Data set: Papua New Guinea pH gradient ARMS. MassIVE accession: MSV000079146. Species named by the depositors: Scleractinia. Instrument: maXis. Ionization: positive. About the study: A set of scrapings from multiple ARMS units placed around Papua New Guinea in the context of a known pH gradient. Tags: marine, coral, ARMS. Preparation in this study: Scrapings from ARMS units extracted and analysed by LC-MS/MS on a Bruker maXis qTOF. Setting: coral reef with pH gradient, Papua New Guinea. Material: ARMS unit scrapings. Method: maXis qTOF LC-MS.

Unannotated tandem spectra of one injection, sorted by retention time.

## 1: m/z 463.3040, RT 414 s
-----
125.0616 | 163
135.0090 | 148
151.1132 | 113
192.9323 | 125
236.9159 | 161
252.8719 | 156
289.1492 | 95
294.9035 | 143
313.9294 | 110
319.0880 | 133
319.1520 | 108
324.9054 | 113
334.2374 | 168
337.1508 | 143
381.2491 | 133
393.2049 | 108
397.2325 | 110
463.3000 | 999
-----

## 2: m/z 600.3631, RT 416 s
-----
104.1066 | 508
104.1241 | 130
105.1073 | 93
158.8649 | 93
226.9508 | 75
228.0314 | 81
348.9045 | 90
349.3098 | 159
392.8692 | 80
451.2564 | 150
473.3008 | 999
474.3070 | 190
496.2851 | 70
531.2305 | 73
532.3734 | 720
533.3698 | 399
541.2076 | 99
592.2002 | 81
-----

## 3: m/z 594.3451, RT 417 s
-----
104.1062 | 999
180.9606 | 182
214.9208 | 144
240.0285 | 167
268.0326 | 193
320.8815 | 155
324.0514 | 146
332.9135 | 167
341.2661 | 155
349.3015 | 179
434.3000 | 179
489.2635 | 302
492.3746 | 179
496.8077 | 182
507.2895 | 167
513.2387 | 155
535.2737 | 237
536.2813 | 149
-----

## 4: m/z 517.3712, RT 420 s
-----
107.9669 | 147
176.0661 | 118
245.1532 | 142
247.9625 | 132
288.0744 | 100
288.1183 | 100
312.8905 | 120
320.2199 | 142
353.1597 | 93
355.3172 | 132
412.0486 | 98
459.2800 | 132
460.3066 | 110
472.3613 | 95
476.3360 | 125
477.2225 | 137
503.3918 | 108
517.3714 | 999
-----

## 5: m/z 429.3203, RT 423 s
-----
140.9606 | 99
143.0905 | 105
145.0972 | 92
158.9654 | 88
189.0214 | 78
236.9924 | 66
261.1382 | 117
275.1205 | 64
284.3234 | 93
287.1324 | 72
295.2350 | 76
303.1662 | 70
311.2983 | 122
315.2213 | 78
317.8946 | 95
338.2039 | 76
340.3447 | 66
429.3198 | 999
-----

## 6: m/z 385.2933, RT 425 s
-----
135.0483 | 86
164.9653 | 26
168.9537 | 83
171.0425 | 94
214.9154 | 75
234.0055 | 127
247.7522 | 37
263.0197 | 76
268.9430 | 52
287.0919 | 104
287.1593 | 94
315.2318 | 78
324.3280 | 65
354.7279 | 106
380.3169 | 37
383.2411 | 89
385.2914 | 999
-----

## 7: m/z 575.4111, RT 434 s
-----
146.9816 | 198
153.1331 | 86
158.8598 | 92
158.9677 | 125
198.9801 | 92
226.9518 | 138
250.1919 | 107
260.1065 | 98
262.9161 | 100
304.9079 | 96
366.9187 | 88
369.3387 | 299
371.1739 | 88
380.3747 | 111
391.3242 | 90
471.2880 | 86
515.3120 | 136
575.4140 | 999
-----

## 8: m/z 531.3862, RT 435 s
-----
104.1098 | 97
140.1511 | 91
158.9651 | 110
223.0638 | 88
237.9765 | 127
279.0788 | 88
289.1520 | 110
293.1353 | 121
302.9266 | 132
304.9251 | 158
333.1243 | 168
341.3177 | 125
370.8401 | 95
396.1259 | 114
434.2379 | 104
473.2797 | 175
473.3060 | 278
531.3856 | 999
-----

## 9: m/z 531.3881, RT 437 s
-----
134.9995 | 79
158.9626 | 75
193.1061 | 82
200.9486 | 94
228.9516 | 82
238.9353 | 94
245.0713 | 87
274.1536 | 92
277.1769 | 82
321.2382 | 82
327.3738 | 74
343.2765 | 80
363.1655 | 85
379.1682 | 92
442.5005 | 79
473.2916 | 159
489.3130 | 79
531.3863 | 999
-----

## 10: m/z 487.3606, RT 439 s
-----
135.0044 | 96
137.1075 | 121
184.0744 | 92
207.0787 | 107
220.9292 | 147
286.2293 | 94
305.2489 | 121
311.2166 | 119
315.1188 | 105
349.1873 | 119
367.2012 | 103
373.2938 | 97
409.3861 | 100
413.2366 | 123
433.2149 | 88
485.2459 | 94
485.2854 | 105
487.3601 | 999
-----

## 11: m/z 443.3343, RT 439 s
-----
158.9654 | 43
194.9305 | 49
220.9351 | 36
255.1079 | 45
261.1381 | 59
288.9089 | 45
306.8922 | 41
311.2903 | 38
315.1576 | 39
317.2030 | 54
327.1692 | 29
328.8813 | 32
355.2116 | 49
388.2599 | 41
437.9083 | 36
440.2770 | 39
441.2129 | 28
443.3357 | 999
-----

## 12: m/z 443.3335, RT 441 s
-----
149.0238 | 24
173.0865 | 66
214.9213 | 81
235.1211 | 55
237.2284 | 75
259.1416 | 53
261.1317 | 127
262.1393 | 75
299.1186 | 51
310.8796 | 51
330.1783 | 37
353.2152 | 61
357.2550 | 80
434.8402 | 42
436.1484 | 55
441.2254 | 48
441.3216 | 29
443.3350 | 999
-----

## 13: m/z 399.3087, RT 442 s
-----
110.1092 | 84
137.0561 | 57
140.0145 | 73
149.1353 | 96
171.0084 | 76
176.9645 | 52
194.9357 | 73
217.1118 | 73
236.9706 | 85
247.1320 | 70
307.1603 | 60
396.8353 | 109
399.3078 | 999
-----

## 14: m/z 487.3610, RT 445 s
-----
107.9651 | 129
139.0721 | 153
200.9503 | 144
216.9216 | 105
220.9381 | 99
223.0702 | 108
227.1249 | 108
278.9099 | 132
282.9125 | 132
299.1188 | 162
300.9182 | 129
313.0697 | 99
315.1578 | 153
319.1237 | 138
413.2368 | 114
469.5104 | 114
485.2736 | 147
487.3598 | 999
-----

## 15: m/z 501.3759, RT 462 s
-----
123.0447 | 128
139.0159 | 125
158.9657 | 97
184.0720 | 147
226.9509 | 128
298.9092 | 106
299.2018 | 104
346.2820 | 84
347.1640 | 92
365.1264 | 89
370.2017 | 140
378.8132 | 109
462.3542 | 97
465.2300 | 92
484.1996 | 104
485.2863 | 111
499.5458 | 94
501.3764 | 999
-----

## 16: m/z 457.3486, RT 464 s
-----
137.9597 | 131
181.0844 | 74
200.9506 | 96
226.9517 | 78
232.9234 | 92
237.7594 | 102
244.1913 | 159
255.0225 | 113
279.9282 | 83
313.2215 | 122
331.2103 | 76
332.1164 | 92
371.1673 | 107
411.2694 | 74
427.2179 | 90
455.2439 | 79
455.3237 | 81
457.3464 | 999
-----

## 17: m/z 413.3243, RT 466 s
-----
125.0571 | 171
175.1586 | 126
207.0587 | 196
209.0768 | 98
210.9139 | 129
212.9391 | 145
220.9376 | 179
237.9279 | 73
295.1906 | 92
331.2098 | 145
339.2552 | 120
349.2320 | 120
394.2632 | 140
413.3281 | 999
-----

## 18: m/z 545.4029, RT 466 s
-----
143.1024 | 183
197.0815 | 129
200.9503 | 271
220.9352 | 142
257.1719 | 129
261.1159 | 176
263.1263 | 142
263.1618 | 173
265.1381 | 123
274.9060 | 129
304.2831 | 142
305.9239 | 117
461.3655 | 151
499.8565 | 132
527.3484 | 148
543.3307 | 132
543.3864 | 123
545.4023 | 999
-----

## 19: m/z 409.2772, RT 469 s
-----
149.0164 | 104
149.0966 | 136
151.0299 | 164
169.0442 | 136
194.9360 | 117
207.0443 | 117
242.9267 | 161
289.1524 | 123
295.1529 | 126
297.1667 | 98
317.2029 | 104
351.1905 | 147
356.2362 | 104
357.2398 | 142
391.3796 | 93
402.8088 | 93
407.2827 | 136
409.2718 | 999
-----

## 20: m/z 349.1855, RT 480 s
-----
154.0089 | 101
192.9545 | 98
225.0841 | 81
237.1091 | 104
330.2690 | 46
349.1843 | 999
-----

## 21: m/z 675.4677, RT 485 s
-----
184.0752 | 246
200.9536 | 226
219.1317 | 261
226.9543 | 226
247.9156 | 231
262.9200 | 236
294.9552 | 231
330.9025 | 246
336.9301 | 437
346.9008 | 321
375.2002 | 226
407.2930 | 281
420.8984 | 251
470.8832 | 251
505.2824 | 251
578.1634 | 231
673.3558 | 216
675.4677 | 999
-----

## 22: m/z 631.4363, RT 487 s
-----
146.9849 | 119
192.1808 | 125
221.1068 | 105
226.9516 | 155
288.9214 | 252
290.9179 | 105
305.9234 | 111
313.2170 | 125
335.2636 | 183
436.8422 | 125
448.3895 | 108
495.1504 | 169
514.8273 | 125
562.8651 | 130
563.3421 | 119
629.4189 | 125
629.5288 | 108
631.4367 | 999
-----

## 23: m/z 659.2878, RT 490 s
-----
158.9626 | 133
201.9472 | 162
216.9153 | 146
231.0916 | 140
243.9448 | 143
258.8945 | 217
260.9222 | 204
288.9253 | 165
289.1519 | 195
367.2272 | 156
381.3026 | 136
415.3503 | 123
466.1173 | 156
472.9091 | 117
521.2682 | 117
551.1695 | 133
604.1879 | 159
659.2873 | 999
-----

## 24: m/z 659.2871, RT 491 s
-----
201.9585 | 73
217.9367 | 104
226.9549 | 154
262.9226 | 133
300.0691 | 159
311.2514 | 94
311.9224 | 203
380.3127 | 89
405.2407 | 76
452.8425 | 78
473.2040 | 130
482.8899 | 94
515.8622 | 86
551.3524 | 89
597.3059 | 91
605.6129 | 125
648.0388 | 81
659.2891 | 999
-----

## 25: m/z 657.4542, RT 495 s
-----
158.9609 | 230
164.9268 | 136
198.9772 | 131
226.9523 | 151
246.9475 | 121
249.1133 | 161
264.9206 | 106
282.1092 | 161
363.9171 | 116
405.3327 | 108
466.8785 | 111
473.1649 | 121
482.8810 | 139
571.3867 | 111
608.8641 | 131
654.3919 | 108
654.5599 | 108
657.4531 | 999
-----

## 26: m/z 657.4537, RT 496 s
-----
158.9641 | 174
175.0350 | 137
200.9503 | 121
226.9579 | 459
289.1496 | 258
327.2237 | 121
337.9190 | 124
386.9009 | 161
454.8447 | 137
463.3474 | 184
487.3313 | 144
503.3114 | 124
522.8251 | 121
571.3643 | 325
588.4202 | 137
653.3962 | 174
654.4343 | 117
657.4590 | 999
-----

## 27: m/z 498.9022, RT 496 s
-----
158.9606 | 241
217.1095 | 84
226.9522 | 999
230.9321 | 119
251.9205 | 91
294.9380 | 105
364.9324 | 82
405.1014 | 72
411.2653 | 103
421.1556 | 164
431.1593 | 108
441.2177 | 94
451.3118 | 101
455.3117 | 84
457.3183 | 89
497.1245 | 65
497.2761 | 103
497.3463 | 166
-----

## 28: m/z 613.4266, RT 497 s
-----
132.9680 | 76
150.0752 | 99
173.0709 | 88
200.9607 | 91
271.0490 | 82
301.2107 | 73
304.9500 | 95
310.9288 | 73
313.2105 | 71
343.8896 | 102
349.1502 | 80
362.8971 | 97
391.2776 | 116
399.3098 | 123
506.8352 | 101
582.1509 | 91
597.0975 | 76
613.4283 | 999
-----

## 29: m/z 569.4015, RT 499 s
-----
145.9992 | 146
158.9642 | 235
159.9657 | 114
176.9982 | 137
195.0111 | 107
226.9522 | 388
226.9840 | 121
313.1541 | 119
353.9900 | 105
366.8925 | 119
431.1799 | 169
477.3393 | 116
485.2023 | 116
499.3361 | 123
527.3426 | 194
548.4409 | 100
567.4695 | 100
569.4013 | 999
-----

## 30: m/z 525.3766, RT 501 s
-----
123.0798 | 77
158.9605 | 90
168.1064 | 81
175.9524 | 92
197.9682 | 106
200.9503 | 67
208.9589 | 65
231.8188 | 119
252.9005 | 65
262.9262 | 102
271.1605 | 102
288.9124 | 96
288.9395 | 86
295.1634 | 63
417.1013 | 88
442.8575 | 69
494.2794 | 129
525.3743 | 999
-----

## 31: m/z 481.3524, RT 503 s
-----
124.9926 | 72
135.1200 | 85
173.0735 | 71
188.0732 | 81
197.0284 | 47
220.9351 | 103
228.9551 | 53
262.2424 | 82
262.9153 | 74
359.2514 | 69
363.3710 | 56
371.2241 | 85
383.3229 | 79
439.3296 | 52
476.0356 | 35
478.8752 | 27
479.2716 | 69
481.3476 | 999
-----

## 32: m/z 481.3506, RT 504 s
-----
164.9192 | 106
175.0399 | 146
184.0797 | 88
200.9585 | 154
213.0085 | 88
213.1160 | 121
216.9184 | 66
262.9130 | 149
271.1077 | 53
333.1645 | 98
341.2261 | 88
345.2968 | 121
363.1735 | 96
441.1498 | 119
476.5129 | 81
479.2799 | 98
481.3495 | 999
-----

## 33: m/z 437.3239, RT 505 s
-----
104.1020 | 150
182.1893 | 107
226.9391 | 145
237.1427 | 117
301.2187 | 76
302.1866 | 95
304.2173 | 100
327.2234 | 93
358.8972 | 124
371.1672 | 114
396.0674 | 76
435.2971 | 79
437.3230 | 999
-----

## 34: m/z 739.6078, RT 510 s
-----
97.0417 | 115
173.0814 | 140
193.8096 | 113
197.0816 | 162
226.9480 | 217
243.1689 | 111
262.9244 | 117
264.9340 | 122
310.9254 | 133
330.9021 | 155
357.2289 | 113
381.2980 | 999
382.2983 | 585
384.3095 | 210
385.2543 | 124
424.9087 | 140
504.8033 | 126
566.8914 | 137
-----

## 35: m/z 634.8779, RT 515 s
-----
158.9643 | 270
200.9499 | 173
211.1419 | 132
224.8806 | 148
226.9503 | 999
227.9482 | 170
294.9383 | 236
301.2007 | 207
317.9047 | 138
323.0636 | 122
349.9793 | 141
362.9212 | 126
364.9503 | 138
384.0357 | 126
439.9465 | 207
499.8556 | 163
631.4526 | 138
633.2743 | 126
-----

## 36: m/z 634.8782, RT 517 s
-----
158.9642 | 228
185.0692 | 106
193.0869 | 148
226.9525 | 999
228.9638 | 119
232.0973 | 119
283.1263 | 111
320.8568 | 163
353.2448 | 132
353.3083 | 122
362.9268 | 106
381.3068 | 129
421.1708 | 104
464.4135 | 109
535.2238 | 109
548.3189 | 116
569.8558 | 135
632.4365 | 163
-----

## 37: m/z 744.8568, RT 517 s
-----
50.0348 | 174
158.9627 | 115
200.9533 | 220
226.9511 | 126
336.9287 | 220
343.0003 | 131
385.2330 | 999
386.2370 | 126
404.9124 | 135
405.9179 | 112
430.9102 | 144
432.9369 | 119
472.8952 | 119
475.8744 | 115
515.9208 | 133
540.8880 | 126
572.8528 | 105
708.4410 | 133
-----

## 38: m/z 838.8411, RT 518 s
-----
184.0798 | 148
226.9540 | 493
242.9330 | 135
243.9422 | 170
294.9406 | 204
362.9239 | 141
430.9131 | 999
430.9686 | 185
431.9312 | 148
473.3472 | 170
498.9068 | 352
503.3999 | 157
566.8788 | 173
598.8638 | 138
634.8876 | 151
761.8204 | 185
769.1105 | 157
778.4496 | 160
-----

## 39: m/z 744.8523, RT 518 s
-----
226.9531 | 136
250.1638 | 134
294.9444 | 102
336.9257 | 114
382.3008 | 136
385.2346 | 999
386.2381 | 461
387.2527 | 129
388.4128 | 121
404.9253 | 268
411.4705 | 112
470.1399 | 131
472.8949 | 233
473.9449 | 114
540.8985 | 193
608.8679 | 102
676.8502 | 102
728.8373 | 114
-----

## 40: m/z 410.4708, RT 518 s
-----
158.1860 | 59
158.9629 | 78
177.1554 | 52
211.1480 | 92
242.2851 | 92
243.2930 | 73
292.1518 | 57
341.2816 | 101
347.9982 | 70
385.1330 | 111
391.2184 | 63
410.4720 | 999
-----

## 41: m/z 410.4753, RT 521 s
-----
140.9514 | 57
162.9346 | 55
163.1404 | 98
186.2030 | 76
213.0351 | 93
270.3093 | 95
273.1141 | 81
273.1733 | 74
295.1978 | 125
371.1709 | 89
372.1800 | 127
410.4754 | 999
-----

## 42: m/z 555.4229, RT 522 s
-----
145.1116 | 90
145.9639 | 122
195.1056 | 167
200.9555 | 182
216.9211 | 117
217.9458 | 105
220.9410 | 92
237.1181 | 167
284.9009 | 72
344.9422 | 110
352.8974 | 110
353.0732 | 125
356.3716 | 130
366.9039 | 90
384.9261 | 97
508.3776 | 72
553.3173 | 157
555.4249 | 999
-----

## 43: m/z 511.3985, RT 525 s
-----
104.1057 | 72
139.1092 | 78
158.9650 | 208
170.0130 | 95
173.0836 | 133
236.9214 | 87
242.1607 | 87
242.9418 | 73
245.0837 | 73
261.1054 | 84
265.9676 | 68
291.8553 | 85
342.2705 | 75
357.1526 | 75
374.2625 | 89
494.4550 | 78
509.3236 | 85
511.3943 | 999
-----

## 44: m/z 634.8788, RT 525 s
-----
104.1098 | 260
158.9644 | 335
184.0743 | 150
219.1338 | 134
226.9523 | 999
258.1072 | 131
303.1551 | 131
306.2713 | 139
330.1776 | 134
330.9157 | 139
363.9395 | 161
365.1554 | 134
374.2317 | 137
415.3785 | 129
420.8968 | 153
434.2584 | 155
598.4000 | 153
599.3984 | 147
-----

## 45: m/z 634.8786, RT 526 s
-----
104.1079 | 99
155.0155 | 110
158.9644 | 233
172.0642 | 97
184.0713 | 233
185.0936 | 101
226.9514 | 999
227.9563 | 99
228.9519 | 121
275.0971 | 104
294.9587 | 173
317.9121 | 97
362.9146 | 132
365.8979 | 114
365.9626 | 110
598.4012 | 123
598.8879 | 97
632.5327 | 104
-----

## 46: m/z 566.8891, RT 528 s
-----
66.9452 | 96
158.9642 | 219
199.1071 | 60
219.0288 | 60
226.9530 | 999
233.1119 | 84
251.1790 | 72
261.1420 | 74
299.1228 | 132
338.1169 | 82
353.8934 | 57
368.8820 | 72
410.3016 | 79
437.1101 | 57
451.1557 | 62
497.3645 | 89
521.2841 | 65
564.3981 | 84
-----

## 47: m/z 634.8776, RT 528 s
-----
104.1021 | 126
124.9973 | 119
158.9645 | 240
184.0783 | 240
185.0752 | 98
226.9519 | 999
242.9243 | 121
255.9866 | 91
271.8890 | 185
294.9384 | 133
295.0101 | 89
300.1976 | 94
352.9281 | 96
357.3612 | 128
362.9251 | 128
430.9118 | 89
466.8716 | 103
561.4139 | 96
-----

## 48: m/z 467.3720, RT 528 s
-----
158.9658 | 112
194.9420 | 104
224.0436 | 102
225.0606 | 75
265.9591 | 68
294.9793 | 89
305.0028 | 82
333.1729 | 63
376.1995 | 78
399.2072 | 65
405.3462 | 51
431.3374 | 60
456.7061 | 56
462.9880 | 82
465.3248 | 58
467.3700 | 999
-----

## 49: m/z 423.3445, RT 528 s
-----
130.1219 | 101
158.9661 | 139
174.9536 | 57
220.9326 | 145
242.8716 | 55
290.1592 | 98
331.2358 | 161
365.1913 | 128
379.1699 | 142
420.4783 | 52
421.2068 | 136
421.3234 | 85
423.3435 | 999
-----

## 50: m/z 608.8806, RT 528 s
-----
132.9682 | 145
158.9653 | 226
171.1262 | 170
173.0765 | 158
184.0727 | 136
200.9510 | 999
226.9539 | 263
239.1301 | 164
265.9509 | 161
265.9753 | 176
279.1996 | 139
320.8651 | 155
404.9216 | 145
503.2851 | 173
576.3992 | 167
577.3797 | 173
607.0850 | 139
607.3498 | 189
-----

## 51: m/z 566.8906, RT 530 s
-----
90.9908 | 129
119.0811 | 124
158.9624 | 545
196.0741 | 124
197.0814 | 81
226.9511 | 999
227.9503 | 99
228.9520 | 92
236.9250 | 108
345.2304 | 99
366.8847 | 131
376.2217 | 90
378.2278 | 87
428.1801 | 104
451.2433 | 108
487.3260 | 99
524.8238 | 97
532.8557 | 170
-----

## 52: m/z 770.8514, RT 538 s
-----
184.0717 | 185
217.9395 | 136
226.9515 | 999
227.9561 | 213
235.1269 | 151
294.9416 | 333
329.2401 | 136
362.9263 | 660
364.9390 | 136
369.2286 | 160
379.9090 | 179
430.9057 | 321
430.9721 | 176
431.9270 | 166
432.9209 | 160
454.6864 | 213
465.2237 | 148
704.5001 | 160
-----

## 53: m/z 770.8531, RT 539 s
-----
158.9668 | 253
184.0736 | 132
184.1554 | 128
226.9520 | 999
294.9395 | 192
329.2478 | 119
330.2505 | 128
362.9265 | 385
363.9414 | 106
385.8636 | 110
430.9187 | 396
431.9107 | 117
433.8446 | 128
498.9107 | 186
566.8768 | 104
634.1418 | 102
643.7350 | 104
709.4167 | 112
-----

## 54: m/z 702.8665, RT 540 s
-----
158.9650 | 160
175.0425 | 106
226.9513 | 999
228.9575 | 119
268.9329 | 119
329.2456 | 175
330.2394 | 112
338.9323 | 104
362.9319 | 321
367.0407 | 127
368.9075 | 95
424.3175 | 97
430.9254 | 97
488.8909 | 117
498.9041 | 93
550.1752 | 101
635.4149 | 99
683.3890 | 95
-----

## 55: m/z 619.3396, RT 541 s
-----
200.9504 | 112
226.9462 | 112
293.1448 | 145
304.8839 | 132
320.2800 | 117
336.9351 | 163
337.1324 | 142
349.1805 | 165
350.1730 | 135
399.1943 | 119
404.9148 | 221
417.9143 | 147
430.9190 | 142
573.0488 | 142
590.8792 | 150
604.0424 | 135
617.4840 | 160
619.3410 | 999
-----

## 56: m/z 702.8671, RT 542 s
-----
158.9626 | 153
166.1253 | 123
215.0205 | 114
226.9524 | 999
228.9551 | 119
281.9458 | 123
294.9461 | 338
327.9184 | 130
334.0045 | 141
349.2989 | 116
362.9271 | 269
363.9175 | 130
365.8525 | 107
430.9120 | 246
450.3097 | 114
461.1303 | 110
498.8291 | 125
686.5201 | 116
-----

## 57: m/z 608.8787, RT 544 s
-----
135.0017 | 133
200.9515 | 598
201.9581 | 194
217.2141 | 109
226.9472 | 372
227.9588 | 145
265.9675 | 198
297.1351 | 148
336.9249 | 999
337.8517 | 106
362.9214 | 128
404.9120 | 406
415.9342 | 138
472.9042 | 230
531.8121 | 145
563.7807 | 119
569.3087 | 106
607.2961 | 285
-----

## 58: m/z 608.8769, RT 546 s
-----
90.9719 | 146
158.9577 | 140
163.1125 | 159
200.9528 | 999
226.9535 | 442
229.9774 | 114
268.9401 | 132
294.9358 | 135
336.9340 | 265
378.9138 | 151
468.8298 | 127
506.4193 | 154
547.2770 | 122
548.3063 | 117
576.3941 | 172
605.4429 | 156
606.4766 | 119
607.2806 | 178
-----

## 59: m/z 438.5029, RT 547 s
-----
173.0755 | 77
199.1434 | 30
226.9483 | 59
230.9230 | 46
235.0574 | 52
252.8849 | 55
339.6956 | 53
354.0204 | 95
371.1250 | 41
379.2083 | 86
379.2742 | 75
419.2545 | 67
438.5048 | 999
-----

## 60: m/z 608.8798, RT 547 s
-----
200.9539 | 999
201.9553 | 131
202.9587 | 93
204.0688 | 93
226.9535 | 194
227.9538 | 133
242.9397 | 116
249.1769 | 126
268.2097 | 133
268.9455 | 106
270.9741 | 131
301.1638 | 126
336.9236 | 196
378.9295 | 126
434.2395 | 103
469.1231 | 96
495.2539 | 106
607.3613 | 234
-----

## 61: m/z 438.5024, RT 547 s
-----
186.2168 | 89
214.2483 | 39
221.1131 | 107
270.3357 | 156
277.9273 | 28
280.1581 | 117
283.1038 | 28
285.1299 | 98
296.1664 | 63
301.1292 | 46
301.2191 | 46
319.2592 | 65
372.1534 | 42
385.2900 | 53
434.2063 | 67
438.5063 | 999
-----

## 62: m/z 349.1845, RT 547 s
-----
161.0981 | 88
235.0941 | 93
255.2515 | 101
333.3326 | 79
349.1827 | 999
-----

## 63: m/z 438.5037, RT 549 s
-----
173.0135 | 66
186.2411 | 28
210.1086 | 76
299.1397 | 69
301.2086 | 60
305.1624 | 31
377.2808 | 29
436.2281 | 66
436.3860 | 59
438.5008 | 999
-----

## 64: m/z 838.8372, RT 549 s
-----
158.9653 | 179
184.0693 | 133
226.9522 | 538
242.9211 | 157
243.9332 | 133
294.9371 | 274
296.9923 | 119
336.9210 | 136
362.9261 | 353
416.8660 | 147
430.9174 | 999
432.9192 | 171
498.9059 | 136
499.9050 | 130
566.9023 | 198
573.5023 | 166
644.5140 | 133
768.3282 | 149
-----

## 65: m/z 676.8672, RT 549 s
-----
135.1248 | 135
158.9677 | 209
200.9510 | 214
294.9399 | 186
321.3203 | 360
333.8813 | 126
336.9235 | 436
337.1622 | 156
338.1093 | 161
338.3428 | 999
339.2190 | 133
339.3452 | 457
339.3730 | 138
340.3379 | 129
404.9156 | 386
472.9041 | 191
641.4457 | 172
674.4251 | 133
-----

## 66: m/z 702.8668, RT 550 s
-----
226.9518 | 999
227.9545 | 100
242.9305 | 101
301.2157 | 100
305.1313 | 89
360.3260 | 275
361.3275 | 366
362.3312 | 311
362.9285 | 328
363.2946 | 96
364.1347 | 124
364.3094 | 94
365.1445 | 110
366.2226 | 112
366.8513 | 89
367.2860 | 89
430.9147 | 203
431.2588 | 91
-----

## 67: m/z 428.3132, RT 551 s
-----
109.1011 | 190
158.9641 | 999
213.0150 | 120
226.9500 | 319
279.1165 | 129
-----

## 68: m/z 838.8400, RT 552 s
-----
226.9506 | 210
243.9427 | 113
292.8673 | 97
294.9419 | 127
362.9270 | 712
364.9403 | 97
413.2682 | 99
414.2739 | 97
430.9150 | 999
437.1850 | 117
451.3967 | 99
498.9051 | 196
634.8702 | 129
643.4641 | 93
673.2839 | 111
705.4010 | 129
771.4820 | 135
791.8462 | 93
-----

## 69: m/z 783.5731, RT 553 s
-----
158.9655 | 35
226.9507 | 52
242.9239 | 29
248.2445 | 31
309.1383 | 29
335.0385 | 30
362.9255 | 37
393.2979 | 999
394.2995 | 250
394.4334 | 33
395.2997 | 87
396.3011 | 35
397.0107 | 33
412.2625 | 29
413.2666 | 583
414.2726 | 178
415.2737 | 69
512.8705 | 32
-----

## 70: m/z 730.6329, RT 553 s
-----
135.0080 | 56
158.9690 | 53
159.9708 | 58
226.9533 | 294
262.9876 | 49
343.1779 | 48
362.9211 | 42
366.9003 | 43
388.8565 | 55
388.9389 | 49
393.2973 | 999
394.2997 | 259
395.3142 | 97
422.8847 | 44
546.1179 | 46
556.8553 | 41
584.9106 | 44
598.8741 | 62
-----

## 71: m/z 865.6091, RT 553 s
-----
226.9532 | 542
393.2957 | 661
394.3044 | 232
397.1534 | 96
404.9089 | 96
411.8989 | 96
414.2773 | 108
422.8970 | 113
430.9111 | 104
440.2105 | 102
493.3817 | 113
495.3002 | 999
496.3007 | 453
497.3165 | 138
549.8682 | 130
595.0522 | 108
684.0043 | 102
865.6179 | 100
-----

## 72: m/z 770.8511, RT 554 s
-----
158.9641 | 116
184.0772 | 116
200.9560 | 135
226.9509 | 999
265.9652 | 144
362.9248 | 224
379.1073 | 152
387.0259 | 108
393.3077 | 113
401.2211 | 125
404.8969 | 104
430.9124 | 363
434.2224 | 118
463.9170 | 106
522.9476 | 171
566.8937 | 108
570.8836 | 118
613.3325 | 135
-----

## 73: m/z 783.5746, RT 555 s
-----
106.9476 | 167
184.0761 | 191
200.9502 | 202
218.1073 | 147
311.9219 | 167
362.9264 | 147
372.8824 | 159
378.9104 | 191
393.2946 | 999
394.3016 | 453
413.2686 | 687
414.2635 | 257
415.2719 | 170
416.9425 | 153
442.0033 | 162
444.8572 | 150
466.2213 | 153
514.8920 | 153
-----

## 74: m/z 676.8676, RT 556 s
-----
158.9603 | 114
181.0867 | 155
200.9542 | 999
216.9859 | 110
226.9475 | 365
268.9430 | 170
270.9800 | 181
294.9306 | 105
309.1345 | 146
336.9297 | 461
337.9242 | 143
362.9249 | 130
363.9287 | 134
393.2835 | 193
404.9059 | 222
438.5330 | 123
582.8949 | 134
605.3634 | 134
-----
